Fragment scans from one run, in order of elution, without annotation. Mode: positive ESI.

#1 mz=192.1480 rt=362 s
-----
72.937:4
86.062:5
89.040:9
90.047:8
91.057:11
93.072:4
96.039:4
96.064:4
103.057:17
105.071:44
105.086:6
106.075:6
106.992:3
107.039:6
107.050:16
108.052:6
115.050:4
118.041:11
122.035:4
133.065:100
134.062:10
134.071:14
134.083:4
134.992:3
135.043:27
135.055:5
135.067:11
136.054:6
163.073:4
169.963:4
184.955:5
186.931:5
188.095:6
-----

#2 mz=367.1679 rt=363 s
-----
84.046:8
97.037:9
118.062:14
130.065:16
132.079:16
133.041:8
133.084:13
144.043:8
144.080:14
153.065:8
156.079:9
164.068:10
170.083:16
183.091:19
188.070:41
197.117:8
217.106:10
229.096:98
231.083:8
240.086:8
246.144:8
258.111:16
276.121:32
283.109:8
296.996:8
297.170:8
303.135:14
313.123:14
314.096:17
331.136:12
332.113:100
333.125:16
341.172:8
349.139:57
349.238:11
350.148:8
-----

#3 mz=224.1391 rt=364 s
-----
79.056:4
81.035:4
91.055:51
92.055:9
93.070:40
98.061:4
102.051:4
103.055:9
107.048:8
115.053:6
117.072:4
119.052:16
120.046:5
120.063:9
120.079:20
121.065:30
121.080:4
122.038:4
122.070:9
132.958:4
136.076:8
137.063:4
143.107:4
145.064:14
149.057:4
163.040:6
163.077:7
164.083:8
165.054:100
166.058:6
166.086:8
167.096:4
176.023:4
178.122:4
185.104:4
188.112:4
-----

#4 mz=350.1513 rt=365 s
-----
84.054:19
95.060:16
101.073:18
103.058:29
106.064:19
117.057:30
130.050:29
130.067:63
130.086:16
131.053:19
134.063:28
136.064:25
145.149:17
158.095:27
169.050:15
175.088:40
182.037:19
185.069:16
196.099:18
203.081:39
204.065:100
205.071:24
205.098:31
217.115:18
221.092:22
221.110:15
234.212:16
239.079:19
240.079:17
241.102:16
268.131:18
308.900:17
314.112:17
332.110:19
332.215:18
348.149:19
-----

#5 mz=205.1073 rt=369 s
-----
89.039:5
90.046:3
91.054:20
103.054:4
115.054:27
116.058:4
117.057:18
117.069:4
118.066:30
119.069:4
130.065:14
132.081:12
142.066:13
143.073:20
144.081:29
145.085:4
146.061:100
147.063:16
159.093:15
160.076:3
170.061:14
188.071:46
189.075:7
-----

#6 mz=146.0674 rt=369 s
-----
89.040:24
89.120:3
90.046:27
91.054:68
93.053:5
101.041:4
102.096:4
115.061:8
115.083:7
117.056:28
117.065:20
117.089:5
118.067:100
119.070:4
128.048:4
129.051:3
142.062:4
143.073:28
144.049:13
144.081:54
144.103:4
-----

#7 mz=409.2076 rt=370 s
-----
118.067:9
144.081:9
146.060:43
147.064:4
159.092:7
170.059:5
188.071:100
189.074:13
205.097:57
206.102:8
-----

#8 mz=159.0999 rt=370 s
-----
72.938:8
84.959:16
89.039:32
92.047:18
102.939:16
103.062:11
103.926:7
105.069:13
115.053:82
115.059:59
117.058:66
117.072:42
117.864:6
117.968:15
118.072:12
120.048:5
123.895:5
130.065:75
131.169:4
132.081:100
132.100:16
132.957:6
134.060:19
136.952:11
142.064:39
143.067:30
144.998:14
149.014:11
156.078:13
157.072:15
-----

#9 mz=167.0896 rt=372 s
-----
70.963:5
80.050:15
89.012:7
90.031:16
94.027:20
107.063:10
120.045:44
122.060:53
122.081:13
125.959:17
132.044:6
132.061:10
132.949:14
133.140:8
135.055:100
151.058:20
152.057:21
152.066:14
-----

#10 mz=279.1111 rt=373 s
-----
77.045:7
84.039:13
90.946:11
100.074:8
122.061:12
129.067:10
136.954:34
149.024:100
150.968:7
153.956:17
154.074:7
159.094:10
160.100:7
162.965:11
167.032:11
167.039:12
168.104:7
173.049:12
176.985:61
179.004:13
180.051:8
189.066:10
194.997:14
195.016:8
201.047:10
203.000:9
205.017:15
216.067:7
219.058:70
219.078:18
220.054:14
232.102:7
233.092:13
238.041:11
240.131:12
277.117:12
-----

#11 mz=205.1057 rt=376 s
-----
84.960:13
89.042:16
89.941:12
91.031:12
91.052:24
102.987:14
112.046:19
115.056:34
115.075:13
116.971:17
117.057:32
118.061:26
118.068:19
124.028:16
130.063:32
132.084:16
132.995:16
133.105:14
137.042:14
139.029:17
141.060:16
142.068:25
143.077:26
144.083:14
145.072:11
146.058:87
146.065:100
147.081:30
150.955:17
159.093:17
165.030:15
176.992:15
188.074:61
191.010:12
194.113:13
203.100:14
-----

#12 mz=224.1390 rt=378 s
-----
79.061:6
84.044:6
89.036:6
91.055:44
92.056:7
93.069:100
94.073:6
103.052:12
105.045:10
119.055:6
121.065:53
121.074:29
121.118:5
125.100:6
130.065:7
131.954:6
132.965:8
135.044:5
135.083:6
140.067:6
148.962:7
149.026:12
149.035:7
149.093:8
159.152:7
164.127:7
165.005:5
165.040:10
165.055:77
165.075:17
166.060:14
168.073:10
171.065:6
186.965:6
194.122:6
214.953:7
-----

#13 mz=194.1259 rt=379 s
-----
81.071:12
89.036:10
90.049:9
94.042:13
103.051:12
105.033:4
105.070:32
106.080:10
106.990:4
107.050:61
108.055:7
111.868:4
115.005:9
118.003:3
133.032:8
133.061:18
133.077:4
134.090:4
135.033:15
135.045:100
135.065:14
136.057:20
138.101:7
148.115:10
149.024:8
149.128:7
149.948:6
149.961:7
160.052:11
165.050:10
169.035:6
171.969:9
176.080:10
178.075:12
190.986:8
192.137:10
-----

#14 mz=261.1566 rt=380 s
-----
84.045:100
86.100:92
87.102:11
93.044:11
95.089:21
110.055:12
119.950:11
130.052:55
130.061:19
132.103:60
133.105:17
134.959:16
136.952:33
141.966:12
145.070:13
146.060:15
148.977:15
148.988:14
150.059:24
153.955:36
159.970:32
176.985:85
179.003:25
179.018:11
188.078:11
194.995:22
198.114:74
202.015:11
203.081:23
205.016:16
219.104:11
226.964:12
232.110:21
244.122:24
245.093:17
258.919:13
-----

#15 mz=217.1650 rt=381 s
-----
85.048:16
86.097:8
88.974:9
94.067:12
103.051:16
114.991:12
119.065:10
125.094:12
129.981:11
130.985:15
130.994:14
132.987:26
132.995:36
134.984:13
135.971:8
144.959:9
145.103:15
146.060:14
154.128:21
155.967:9
158.974:24
159.965:10
159.976:12
160.007:9
161.072:15
166.033:6
176.984:100
177.008:11
194.959:11
194.986:8
194.999:8
199.101:10
199.999:12
200.127:85
200.144:11
212.850:8
-----

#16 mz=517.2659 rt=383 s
-----
84.045:6
121.077:39
122.080:7
186.110:4
187.086:12
232.107:23
233.091:5
233.111:3
235.105:3
250.120:100
250.214:3
251.119:6
251.139:6
268.124:9
270.133:4
415.189:3
-----

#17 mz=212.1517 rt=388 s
-----
78.095:5
84.959:29
96.940:23
105.072:22
106.064:17
106.074:25
108.079:26
115.049:25
123.103:21
124.073:20
125.023:27
125.974:25
140.953:14
143.113:32
151.109:17
165.079:51
166.813:10
167.082:17
169.114:21
180.977:28
191.984:14
193.006:20
194.081:21
194.134:100
195.100:16
195.125:24
196.087:17
196.894:11
197.115:21
199.897:7
202.932:17
-----

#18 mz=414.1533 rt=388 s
-----
84.048:9
106.065:15
118.082:7
123.025:10
130.050:8
135.024:13
135.035:16
136.061:9
145.061:15
147.025:17
149.082:7
162.040:18
164.051:33
250.053:50
250.068:10
250.078:8
250.108:7
250.128:8
251.055:8
267.081:100
268.070:7
276.058:9
281.101:32
285.092:8
293.089:19
293.100:17
293.165:7
294.102:10
321.087:28
322.090:14
333.095:10
339.101:11
380.108:15
396.117:8
396.136:9
412.232:10
-----

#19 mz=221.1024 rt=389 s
-----
89.044:11
91.054:12
93.077:9
98.058:9
100.967:11
101.059:10
106.075:11
109.052:14
109.063:11
117.072:20
117.934:12
119.048:11
120.045:19
131.045:15
132.047:13
132.068:21
135.951:15
138.033:9
153.954:20
157.010:9
161.062:18
161.071:18
161.097:11
165.049:15
175.088:25
175.107:10
175.125:12
176.988:11
178.032:11
189.056:18
198.937:9
202.092:15
203.082:100
204.070:11
204.083:10
204.105:10
-----

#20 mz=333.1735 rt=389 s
-----
84.047:15
110.060:14
112.049:15
121.081:13
143.076:14
145.076:100
145.088:17
145.099:13
146.081:21
149.108:16
154.089:17
156.066:12
157.072:13
167.084:13
169.075:46
177.075:12
185.075:13
187.091:49
188.089:14
204.114:12
207.114:14
210.099:12
219.118:19
220.125:14
234.908:14
235.028:15
243.082:15
243.142:13
252.102:12
252.929:14
277.866:14
286.996:12
287.079:16
300.120:14
302.141:16
328.140:13
-----

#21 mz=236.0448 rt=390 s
-----
90.947:20
100.970:17
105.069:18
109.076:20
117.056:22
125.003:100
125.058:25
131.061:24
132.990:18
134.987:53
137.099:22
144.085:16
145.966:16
145.990:15
146.968:20
149.069:38
149.110:19
172.035:23
175.074:24
176.009:20
176.988:60
177.993:20
178.971:26
178.993:23
179.071:17
186.950:20
188.927:22
190.065:27
193.030:28
194.999:18
195.975:20
205.081:19
206.080:16
206.098:20
220.976:18
234.097:19
-----

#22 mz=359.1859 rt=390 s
-----
82.055:21
84.044:30
84.960:23
120.069:20
121.083:43
122.058:36
123.055:45
132.040:20
144.074:26
145.048:22
146.064:38
150.051:22
170.133:26
189.125:20
197.055:27
198.083:20
201.900:21
212.052:24
212.103:21
213.141:21
213.993:22
215.146:21
225.091:23
226.089:20
240.089:22
242.090:23
244.110:100
244.880:21
261.879:23
288.097:26
294.043:22
301.982:26
304.706:28
312.088:21
314.212:23
351.069:27
-----

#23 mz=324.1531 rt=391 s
-----
87.029:100
91.057:56
106.063:46
107.973:56
126.038:52
129.042:94
132.047:50
135.092:54
136.081:50
148.996:58
151.036:60
151.088:98
153.089:50
174.060:81
176.127:54
178.038:67
181.111:52
189.091:44
190.904:48
193.097:62
204.943:69
205.057:50
210.139:56
219.073:54
237.786:65
245.141:52
263.161:50
264.098:62
265.915:62
279.087:54
279.138:54
291.134:50
302.125:52
305.145:54
308.145:48
309.115:52
-----

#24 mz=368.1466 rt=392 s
-----
91.058:6
106.066:42
114.038:17
118.070:6
120.082:10
128.051:12
129.069:6
132.009:6
141.013:6
147.094:13
148.028:6
160.045:9
160.058:10
161.046:13
174.058:23
175.087:19
175.101:12
189.070:12
191.059:10
195.085:6
198.075:6
200.114:6
223.958:6
232.110:8
241.172:7
261.105:15
262.098:9
273.110:7
275.208:6
279.119:27
284.109:8
307.097:12
307.115:53
307.136:20
324.139:100
325.140:15
-----

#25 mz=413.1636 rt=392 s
-----
99.073:10
120.043:8
123.028:7
130.064:15
135.078:7
136.063:59
136.081:8
137.069:8
150.055:7
157.058:7
162.043:27
179.998:8
182.076:8
189.030:8
193.091:7
196.089:7
222.069:8
224.106:12
233.982:8
236.088:7
239.191:8
243.046:7
281.101:100
289.173:8
295.186:8
330.999:8
332.159:8
334.148:7
337.012:8
361.043:7
363.029:8
370.856:7
397.187:7
401.838:8
411.139:10
413.167:8
-----

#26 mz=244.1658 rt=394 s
-----
83.048:13
83.058:7
85.028:100
92.049:6
101.059:14
109.051:15
110.057:6
120.039:6
122.069:6
132.960:6
135.051:6
144.089:6
144.098:7
144.965:7
145.031:7
158.004:6
163.048:6
163.990:8
165.091:6
167.064:7
177.999:7
178.088:10
179.087:8
184.085:6
184.971:6
185.082:36
185.113:7
186.079:7
187.185:6
197.096:11
197.108:7
201.005:7
206.905:7
217.959:7
221.008:6
225.045:6
-----

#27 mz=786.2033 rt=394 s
-----
136.063:100
145.061:7
170.053:6
195.081:7
202.096:6
208.147:6
242.045:6
254.127:9
308.333:7
311.726:7
342.089:6
348.071:95
348.129:16
349.084:6
360.137:9
379.198:6
384.940:6
401.145:6
421.092:8
421.193:6
426.133:6
439.102:82
439.144:18
440.105:27
440.124:13
441.022:6
457.118:6
458.163:6
501.602:6
565.042:9
584.489:6
625.008:6
662.583:6
691.391:6
763.494:7
784.512:6
-----

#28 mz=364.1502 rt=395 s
-----
101.069:21
102.966:28
103.070:24
110.084:22
118.085:24
130.050:24
142.021:37
144.085:26
145.068:27
149.074:24
152.023:21
162.100:28
169.053:29
169.076:44
185.042:27
198.122:21
201.097:66
202.048:24
202.980:25
204.065:24
212.130:22
215.905:24
217.103:30
218.093:24
226.890:24
227.045:23
243.151:25
244.911:24
253.907:24
259.112:30
270.148:21
270.195:21
302.133:30
302.147:24
320.145:100
332.896:27
-----

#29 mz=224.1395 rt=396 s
-----
77.039:7
79.052:9
82.073:11
85.028:8
91.055:92
92.028:9
92.063:7
93.071:64
93.084:16
94.073:6
95.054:6
103.056:21
119.046:18
119.057:9
120.044:10
121.065:100
124.103:8
135.069:7
147.098:8
157.014:8
163.042:9
163.076:16
165.054:89
165.087:7
166.059:14
168.949:8
177.952:7
178.032:7
179.149:10
180.074:6
182.155:10
184.936:7
201.033:8
206.159:8
221.003:8
224.140:17
-----

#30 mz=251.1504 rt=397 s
-----
79.057:9
91.052:27
92.062:9
103.052:14
103.067:19
107.085:16
113.969:9
120.081:32
120.959:13
121.086:13
123.040:9
128.048:19
129.049:9
131.050:9
132.042:10
136.071:10
136.954:11
146.058:19
148.111:9
149.097:10
150.981:9
156.049:11
157.079:9
171.049:10
180.000:9
186.996:9
188.107:54
188.120:40
193.093:33
204.064:43
208.078:10
225.976:10
227.061:10
234.110:100
234.133:9
235.112:17
-----

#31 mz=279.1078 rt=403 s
-----
88.969:12
95.005:12
121.040:12
125.966:7
129.067:7
130.980:7
136.952:15
137.952:7
148.998:14
149.023:100
149.063:7
150.023:17
153.953:24
154.963:7
157.079:10
171.039:9
173.052:17
176.975:17
176.983:21
177.989:10
179.003:34
180.105:7
194.994:27
196.000:21
197.005:15
200.011:9
201.045:14
203.007:13
205.015:14
214.838:7
216.111:9
219.059:58
221.006:8
225.077:7
238.046:13
258.127:8
-----

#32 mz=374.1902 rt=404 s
-----
84.041:17
86.073:16
87.043:16
92.050:16
129.069:17
129.101:31
130.048:19
149.068:32
156.083:16
164.066:16
179.057:21
180.079:16
181.083:55
186.129:16
191.033:17
199.101:17
206.080:22
208.091:18
209.089:28
210.095:33
211.097:33
212.106:18
232.053:27
243.112:32
244.119:46
246.238:17
252.000:18
257.046:20
286.973:19
295.121:16
315.965:17
338.176:17
354.148:100
355.116:18
355.163:31
356.170:35
-----

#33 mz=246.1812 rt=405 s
-----
84.081:6
84.960:4
85.028:100
86.032:3
90.947:4
134.076:4
139.107:4
144.101:8
148.091:3
153.076:4
159.126:4
167.068:4
167.948:4
168.081:3
171.027:3
173.121:3
176.986:3
181.092:3
186.079:4
187.084:5
187.098:32
188.103:6
188.195:4
190.093:3
200.974:3
202.984:4
224.939:4
228.137:4
-----

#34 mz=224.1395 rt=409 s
-----
77.035:6
83.063:6
88.954:8
91.054:44
93.070:67
94.073:15
103.057:7
119.047:29
119.067:8
120.056:7
121.065:58
122.072:11
130.048:6
130.943:7
131.988:6
135.044:14
145.016:6
145.929:6
149.029:19
153.075:7
155.980:6
163.039:10
163.070:7
164.053:7
165.054:100
165.085:6
166.059:14
169.967:6
174.995:7
178.924:7
179.032:6
181.954:6
204.080:44
206.094:16
208.107:7
211.021:6
-----

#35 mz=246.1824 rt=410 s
-----
85.029:100
86.032:6
144.101:5
145.099:3
161.013:3
187.098:44
202.104:5
-----

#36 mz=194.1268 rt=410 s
-----
85.985:4
89.036:12
91.053:8
92.056:8
95.048:13
102.949:14
105.066:19
106.074:11
107.047:70
107.063:13
108.036:4
108.867:9
109.035:16
110.079:9
118.940:8
120.081:13
122.037:12
124.999:15
132.960:13
133.064:42
135.016:4
135.044:100
136.081:16
136.965:4
136.990:6
137.132:4
138.061:21
165.968:13
172.976:13
172.990:12
174.989:14
176.074:8
178.028:7
192.141:23
-----

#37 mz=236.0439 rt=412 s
-----
83.048:20
98.011:27
102.014:27
106.068:32
106.080:22
113.064:18
114.982:26
115.028:18
116.961:18
117.061:26
125.003:62
134.987:24
144.956:26
147.081:20
149.065:21
152.999:21
155.972:18
158.098:26
160.102:20
165.034:19
167.027:18
174.985:22
175.020:91
175.078:19
175.113:26
176.081:50
176.985:100
178.063:27
192.067:21
193.025:22
193.057:22
210.072:26
210.983:26
214.101:19
233.110:30
234.149:28
-----

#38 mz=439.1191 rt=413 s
-----
120.081:46
134.089:49
157.099:48
159.093:49
160.044:55
173.115:54
177.032:49
178.030:52
184.090:48
200.118:46
211.085:57
215.216:48
216.079:71
227.098:46
233.016:46
241.126:46
243.092:100
282.072:51
308.104:57
308.846:51
340.178:48
341.115:83
346.261:57
348.098:62
363.978:51
364.016:52
372.307:48
376.116:49
396.084:46
396.136:55
396.459:62
406.094:48
411.190:60
422.098:58
422.901:49
437.201:46
-----

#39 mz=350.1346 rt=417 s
-----
79.054:8
91.054:16
96.044:3
106.066:100
107.066:7
114.001:12
114.037:15
117.057:7
118.042:4
118.065:15
121.011:5
130.065:5
146.058:10
160.043:29
164.053:14
165.067:7
174.056:43
175.053:3
192.049:52
193.054:4
211.070:6
218.026:3
259.092:4
287.077:4
291.140:3
305.096:4
334.089:3
-----

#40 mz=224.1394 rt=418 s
-----
77.039:16
88.023:11
90.048:10
91.054:59
91.089:12
92.060:7
93.070:100
93.090:14
94.035:9
94.073:9
99.093:11
103.053:8
104.050:9
106.064:11
117.967:11
119.049:47
121.066:47
121.854:9
134.066:11
135.094:9
146.054:9
149.020:10
153.035:9
163.036:10
163.074:14
165.056:88
165.073:16
165.087:9
166.062:18
170.067:12
171.027:9
174.043:8
177.010:8
188.005:8
190.991:9
206.082:9
-----
